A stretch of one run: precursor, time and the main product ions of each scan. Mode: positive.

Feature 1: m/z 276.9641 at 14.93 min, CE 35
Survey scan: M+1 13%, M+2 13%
strong (>30%): 179.981 197.992 235.189
medium (5-30%): 57.071 100.025 161.096 162.099 173.992 178.131 178.997 197.008 215.072 215.085 218.162 230.934 234.183 234.194 248.943

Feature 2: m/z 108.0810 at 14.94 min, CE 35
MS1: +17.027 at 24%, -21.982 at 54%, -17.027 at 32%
strong (>30%): 108.081
weak (<5%): 56.918 59.044 66.949 95.094

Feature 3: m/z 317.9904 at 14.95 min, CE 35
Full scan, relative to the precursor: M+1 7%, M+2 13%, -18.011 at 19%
strong (>30%): 248.043 290.090 295.096 313.106
medium (5-30%): 230.032 254.033 268.049 270.064 272.044 272.080 288.075
weak (<5%): 59.902 179.981 197.008 260.784 271.707 295.899 312.665

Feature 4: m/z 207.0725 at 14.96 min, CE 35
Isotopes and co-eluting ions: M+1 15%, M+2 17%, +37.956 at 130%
strong (>30%): 100.025 102.022 109.029 120.033 143.030 161.041 183.974 201.984
medium (5-30%): 53.948 104.930 118.035 129.958 166.046

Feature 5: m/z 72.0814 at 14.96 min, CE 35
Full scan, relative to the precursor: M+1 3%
strong (>30%): 72.081
medium (5-30%): 55.055
weak (<5%): 57.058

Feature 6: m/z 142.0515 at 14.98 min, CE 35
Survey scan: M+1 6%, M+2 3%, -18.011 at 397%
strong (>30%): 56.966 96.053 100.098 104.113 118.967 119.036

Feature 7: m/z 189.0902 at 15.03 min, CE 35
strong (>30%): 81.875 84.104 106.905 117.865 122.846 126.974 141.116 143.030 173.222 173.850

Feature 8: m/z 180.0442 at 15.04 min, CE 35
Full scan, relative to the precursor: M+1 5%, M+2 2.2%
strong (>30%): 56.966 116.002 134.012
medium (5-30%): 97.992 100.025 118.035 139.018 152.023 157.028

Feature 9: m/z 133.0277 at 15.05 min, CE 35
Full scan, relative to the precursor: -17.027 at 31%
strong (>30%): 72.081
medium (5-30%): 59.083 109.949

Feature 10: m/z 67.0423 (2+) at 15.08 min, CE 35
strong (>30%): 51.406 56.062 67.042 73.657 75.685 81.521 91.076

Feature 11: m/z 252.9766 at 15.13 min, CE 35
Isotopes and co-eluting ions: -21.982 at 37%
strong (>30%): 60.019 66.051 119.881 125.009 134.999 146.928 153.009 176.025 180.113 229.999

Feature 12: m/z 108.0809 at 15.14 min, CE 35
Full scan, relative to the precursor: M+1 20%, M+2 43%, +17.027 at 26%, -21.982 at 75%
strong (>30%): 108.081
weak (<5%): 60.600 72.371

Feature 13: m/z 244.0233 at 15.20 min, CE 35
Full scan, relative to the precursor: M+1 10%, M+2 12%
strong (>30%): 100.025 179.981 197.991
medium (5-30%): 118.035 202.997 215.956 221.007 233.967 238.972

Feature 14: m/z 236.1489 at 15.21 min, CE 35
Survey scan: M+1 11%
strong (>30%): 217.200 236.149
medium (5-30%): 58.066 141.017 162.815 174.985 213.000 219.047 230.933 231.011

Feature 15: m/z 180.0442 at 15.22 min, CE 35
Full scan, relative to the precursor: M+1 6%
strong (>30%): 56.965 116.002 134.012
medium (5-30%): 97.992 100.025 118.035 152.023 157.028
weak (<5%): 134.999 139.018 153.009 174.992

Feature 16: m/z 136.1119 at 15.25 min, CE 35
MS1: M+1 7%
strong (>30%): 136.112
weak (<5%): 121.089

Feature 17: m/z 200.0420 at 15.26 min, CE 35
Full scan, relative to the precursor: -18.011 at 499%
strong (>30%): 194.924
medium (5-30%): 57.070 76.928 109.894 132.966 136.000 142.835 150.976 152.974 154.010 159.016 164.867 176.951 177.026

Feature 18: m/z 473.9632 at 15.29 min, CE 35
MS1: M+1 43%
strong (>30%): 55.911 63.885 73.077 77.877 79.085 204.102 395.177

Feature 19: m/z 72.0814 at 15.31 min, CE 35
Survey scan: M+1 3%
strong (>30%): 72.081
medium (5-30%): 55.055
weak (<5%): 56.050 57.058

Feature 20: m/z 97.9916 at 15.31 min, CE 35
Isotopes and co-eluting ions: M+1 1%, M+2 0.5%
strong (>30%): 56.966

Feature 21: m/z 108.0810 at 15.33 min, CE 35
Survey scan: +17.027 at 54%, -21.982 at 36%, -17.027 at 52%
strong (>30%): 108.081
weak (<5%): 55.891 61.047 86.006 89.111 97.093

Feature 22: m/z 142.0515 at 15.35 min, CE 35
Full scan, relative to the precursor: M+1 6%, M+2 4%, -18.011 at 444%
strong (>30%): 96.053 136.996
medium (5-30%): 78.979

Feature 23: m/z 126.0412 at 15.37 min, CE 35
strong (>30%): 101.025 102.022 103.025 109.005 120.033 121.015 121.036
medium (5-30%): 84.960 85.051 100.025 119.036

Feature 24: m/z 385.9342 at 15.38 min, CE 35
strong (>30%): 58.030 63.936 63.964 63.996 78.103 96.056 112.051 119.040 164.808 184.892 230.019 238.973 255.811 272.946 290.957 336.906 336.939 371.285

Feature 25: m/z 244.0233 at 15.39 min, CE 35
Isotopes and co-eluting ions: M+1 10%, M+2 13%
strong (>30%): 100.025 179.981 197.992
medium (5-30%): 118.035 202.997 215.956 221.007 233.967 238.972
weak (<5%): 82.014 216.048 238.934

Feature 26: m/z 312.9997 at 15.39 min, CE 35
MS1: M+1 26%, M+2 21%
strong (>30%): 91.055 149.024 158.015 176.026
medium (5-30%): 59.007 72.026 78.995 80.877 134.999 181.031 199.042 220.216 259.749 289.940

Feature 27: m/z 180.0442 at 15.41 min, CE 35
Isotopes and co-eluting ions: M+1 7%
strong (>30%): 56.966 116.002 134.012
medium (5-30%): 97.992 100.025 118.035 139.018 152.023 157.028
weak (<5%): 134.999 153.009

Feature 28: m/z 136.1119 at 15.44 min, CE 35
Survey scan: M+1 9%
strong (>30%): 136.112
weak (<5%): 121.089

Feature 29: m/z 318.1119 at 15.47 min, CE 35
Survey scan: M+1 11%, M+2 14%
strong (>30%): 248.043 290.090 295.096 313.106
medium (5-30%): 219.017 230.032 254.033 268.049 270.064 272.043 272.080 288.075 289.924 290.921 294.928 307.934 312.903 318.112

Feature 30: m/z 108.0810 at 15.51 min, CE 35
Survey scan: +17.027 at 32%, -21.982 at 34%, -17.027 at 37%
strong (>30%): 108.081
weak (<5%): 53.044 60.079

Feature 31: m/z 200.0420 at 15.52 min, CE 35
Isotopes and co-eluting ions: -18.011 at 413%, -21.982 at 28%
strong (>30%): 194.925
medium (5-30%): 68.026 89.043 102.055 112.038 135.991 136.000 150.976 152.974 154.010 159.016 176.951 177.026

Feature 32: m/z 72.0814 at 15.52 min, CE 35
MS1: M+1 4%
strong (>30%): 72.081
medium (5-30%): 55.055 57.058

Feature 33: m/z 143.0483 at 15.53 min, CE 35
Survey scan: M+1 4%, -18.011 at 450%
strong (>30%): 60.958 95.050 100.113 102.022 118.035 119.988 120.024 137.998

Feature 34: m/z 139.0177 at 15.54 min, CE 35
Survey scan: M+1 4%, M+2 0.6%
strong (>30%): 56.966
medium (5-30%): 76.029 88.894 97.992 109.889 116.002 134.013

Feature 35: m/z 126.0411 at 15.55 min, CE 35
strong (>30%): 101.025 102.022 103.026 109.005 120.033 121.015 121.036
medium (5-30%): 84.082 84.960 97.005 98.080 119.036 120.014

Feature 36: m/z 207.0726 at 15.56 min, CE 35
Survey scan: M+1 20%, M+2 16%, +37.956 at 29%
strong (>30%): 100.025 143.030 161.041 202.023
medium (5-30%): 63.945 85.122 91.065 102.022 104.056 122.066 166.046 204.031

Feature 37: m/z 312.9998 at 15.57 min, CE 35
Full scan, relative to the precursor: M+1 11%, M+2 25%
strong (>30%): 91.055 149.023
medium (5-30%): 55.057 103.973 134.998 153.009 158.015 176.025 193.133 199.041 221.061 239.063 286.906 287.694 289.939 304.917

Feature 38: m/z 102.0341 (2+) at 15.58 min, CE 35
strong (>30%): 56.966 60.958 79.018 88.024
medium (5-30%): 58.066 67.511 70.013 74.061 74.097 76.516 90.526 97.008 99.532
weak (<5%): 59.061 84.045

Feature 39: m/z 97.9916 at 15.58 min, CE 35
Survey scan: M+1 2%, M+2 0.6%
strong (>30%): 56.966

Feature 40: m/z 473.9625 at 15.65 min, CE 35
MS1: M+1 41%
strong (>30%): 140.987 190.880 192.227 204.098 222.105 314.388 338.722

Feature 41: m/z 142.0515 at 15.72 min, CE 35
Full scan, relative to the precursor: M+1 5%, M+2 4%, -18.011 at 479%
strong (>30%): 96.053 136.997
medium (5-30%): 65.922 104.861 119.036

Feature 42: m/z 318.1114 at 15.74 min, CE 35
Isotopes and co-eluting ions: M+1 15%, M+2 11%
strong (>30%): 248.044 290.090 295.096 313.106
medium (5-30%): 201.007 219.017 230.033 254.033 268.048 270.065 272.043 272.080 286.059 288.074 288.924 289.924 294.928 318.112

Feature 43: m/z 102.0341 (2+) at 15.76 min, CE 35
strong (>30%): 56.965 60.958 79.018 88.024
medium (5-30%): 58.066 59.061 67.511 74.061 74.097 76.516 84.045 90.526 97.008 99.531
weak (<5%): 70.013

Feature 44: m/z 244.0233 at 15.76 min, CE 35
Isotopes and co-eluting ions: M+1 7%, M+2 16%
strong (>30%): 100.025 179.981 197.992
medium (5-30%): 118.035 202.997 215.956 221.007 233.967 238.933 238.972
weak (<5%): 82.014

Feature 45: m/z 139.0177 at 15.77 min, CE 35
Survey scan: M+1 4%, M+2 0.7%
strong (>30%): 56.966
medium (5-30%): 64.069 76.020 78.981 97.992 111.092 116.002 134.013

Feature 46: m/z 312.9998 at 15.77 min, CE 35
strong (>30%): 91.055 176.025 214.929
medium (5-30%): 58.077 132.855 134.999 149.023 153.010 158.015 162.076 181.031 271.930 289.941

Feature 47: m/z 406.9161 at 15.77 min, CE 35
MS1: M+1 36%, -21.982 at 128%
strong (>30%): 56.979 98.925 99.111 149.112 158.136 213.916 239.736 264.089 267.107 328.111 372.202 378.277

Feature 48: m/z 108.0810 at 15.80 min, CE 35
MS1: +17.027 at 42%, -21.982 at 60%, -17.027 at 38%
strong (>30%): 108.081
weak (<5%): 63.909 73.061 96.055

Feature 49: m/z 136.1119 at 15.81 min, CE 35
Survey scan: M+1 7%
strong (>30%): 136.112
weak (<5%): 121.089

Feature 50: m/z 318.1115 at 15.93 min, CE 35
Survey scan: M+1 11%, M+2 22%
strong (>30%): 248.044 290.090 295.096 313.106
medium (5-30%): 219.017 230.033 254.033 268.048 270.065 272.043 272.080 288.074 289.923 294.926 312.903 318.112
weak (<5%): 201.006 290.920

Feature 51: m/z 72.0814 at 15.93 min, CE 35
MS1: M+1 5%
strong (>30%): 72.081
medium (5-30%): 55.055
weak (<5%): 57.058

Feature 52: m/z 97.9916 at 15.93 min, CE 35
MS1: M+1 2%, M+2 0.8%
strong (>30%): 56.966

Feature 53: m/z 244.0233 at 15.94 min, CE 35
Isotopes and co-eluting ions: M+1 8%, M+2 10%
strong (>30%): 100.025 179.981 197.992
medium (5-30%): 118.035 202.997 215.956 221.008 233.967 238.933 238.972
weak (<5%): 82.014

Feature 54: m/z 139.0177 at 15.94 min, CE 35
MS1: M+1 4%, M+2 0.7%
strong (>30%): 56.966
medium (5-30%): 54.009 75.876 97.992 116.002 134.013

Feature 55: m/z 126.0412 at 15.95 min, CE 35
strong (>30%): 84.960 101.025 102.022 103.026 109.005 119.036 120.033 121.015 121.036
medium (5-30%): 85.052 121.085

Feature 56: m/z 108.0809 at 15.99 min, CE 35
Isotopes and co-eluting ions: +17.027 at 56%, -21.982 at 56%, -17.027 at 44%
strong (>30%): 108.081
weak (<5%): 94.918 95.986 101.137

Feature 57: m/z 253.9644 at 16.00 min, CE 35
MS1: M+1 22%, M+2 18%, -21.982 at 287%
strong (>30%): 212.938 230.948 248.947
medium (5-30%): 67.018 117.901 120.940 150.142 159.016 169.830 195.049 209.191 253.965

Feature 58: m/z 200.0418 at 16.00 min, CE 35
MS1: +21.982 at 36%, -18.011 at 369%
strong (>30%): 136.000 150.977 154.010 159.016 177.027 194.925
medium (5-30%): 50.006 60.955 62.005 63.915 74.097 116.003 147.151 152.974 158.940 161.002 194.934 194.986

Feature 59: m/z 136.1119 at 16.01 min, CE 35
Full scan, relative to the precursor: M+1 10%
strong (>30%): 136.112
weak (<5%): 121.089

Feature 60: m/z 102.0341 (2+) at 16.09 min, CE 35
strong (>30%): 56.965 60.958 79.018 88.024
medium (5-30%): 56.050 58.066 67.511 74.061 74.097 76.516 84.045 90.526 97.008 99.531 120.024
weak (<5%): 59.061 72.228 120.033

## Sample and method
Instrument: Q Exactive
Preparation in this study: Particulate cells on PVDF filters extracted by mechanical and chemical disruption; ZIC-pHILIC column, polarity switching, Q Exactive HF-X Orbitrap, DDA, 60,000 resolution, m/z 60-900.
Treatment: 13C7,15N-labelled homarine
Latitude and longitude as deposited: 48.15 N, 123.01 W
Time: 96 hours
Setting: Puget Sound seawater, 8 m depth, summer
Material: marine particulate matter on filter
Dose: 90 nM
Method: HILIC positive mode DDA
Project: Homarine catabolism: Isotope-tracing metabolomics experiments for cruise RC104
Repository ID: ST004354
